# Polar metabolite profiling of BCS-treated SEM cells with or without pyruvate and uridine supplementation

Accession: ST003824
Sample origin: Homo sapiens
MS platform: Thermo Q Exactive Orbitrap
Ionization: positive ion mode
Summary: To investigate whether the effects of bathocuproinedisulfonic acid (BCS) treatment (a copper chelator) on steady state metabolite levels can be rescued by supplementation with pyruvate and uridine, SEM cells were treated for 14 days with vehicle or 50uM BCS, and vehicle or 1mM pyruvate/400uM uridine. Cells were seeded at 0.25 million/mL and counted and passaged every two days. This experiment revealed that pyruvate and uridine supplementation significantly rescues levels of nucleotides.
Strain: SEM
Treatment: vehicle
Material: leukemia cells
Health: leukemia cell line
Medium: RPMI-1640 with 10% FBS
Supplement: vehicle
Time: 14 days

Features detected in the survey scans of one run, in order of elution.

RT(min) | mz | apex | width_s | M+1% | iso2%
17.55 | 296.924 | 1.1e5 | 45 | - | -
17.55 | 378.872 | 3.9e4 | 30 | - | -
17.57 | 186.944 | 1.1e5 | 62 | - | -
17.57 | 202.921 | 8.3e4 | 53 | - | -
17.57 | 161.050 | 6.4e4 | 102 | - | -
17.57 | 362.896 | 4.8e4 | 14 | - | -
17.60 | 218.948 | 5.5e4 | 28 | - | -
17.60 | 356.854 | 4.3e4 | 6 | - | -
17.60 | 374.855 | 3.7e4 | 6 | - | -
17.62 | 464.841 | 5.7e4 | 6 | - | -
17.62 | 398.870 | 3.9e4 | 11 | - | -
17.62 | 396.846 | 3.8e4 | 6 | - | -
17.68 | 157.133 | 7.1e4 | 473 | - | -
17.70 | 287.220 | 6.3e4 | 215 | - | -
17.70 | 537.165 | 4.8e4 | 34 | - | -
17.70 | 185.153 | 3.9e4 | 420 | - | -
17.73 | 149.059 | 1.6e5 | 617 | - | -
17.73 | 151.111 | 8.9e4 | 83 | - | -
17.73 | 167.106 | 7.0e4 | 229 | - | -
17.73 | 203.222 | 5.1e4 | 40 | - | -
17.73 | 219.174 | 4.8e4 | 195 | - | -
17.75 | 199.169 | 1.6e5 | 263 | - | -
17.78 | 140.971 | 2.7e5 | 15 | - | -
17.78 | 180.963 | 2.3e5 | 44 | - | -
17.78 | 129.138 | 1.7e5 | 246 | - | -
17.80 | 141.138 | 1.4e5 | 266 | - | -
17.80 | 125.107 | 9.3e4 | 18 | - | -
17.80 | 226.936 | 9.0e4 | 29 | - | -
17.82 | 261.130 | 1.2e5 | 9 | - | -
17.82 | 358.878 | 8.3e4 | 9 | - | -
17.85 | 404.884 | 3.6e5 | 26 | - | -
17.85 | 477.844 | 3.6e5 | 20 | - | -
17.85 | 466.884 | 2.4e5 | 23 | - | -
17.85 | 168.938 | 2.0e5 | 12 | - | -
17.85 | 236.933 | 1.8e5 | 10 | - | -
17.85 | 462.875 | 1.7e5 | 22 | - | -
17.85 | 484.893 | 1.3e5 | 16 | - | -
17.85 | 75.199 | 1.3e5 | 25 | - | -
17.87 | 981.731 | 4.3e5 | 20 | - | -
17.87 | 700.759 | 4.1e5 | 15 | - | -
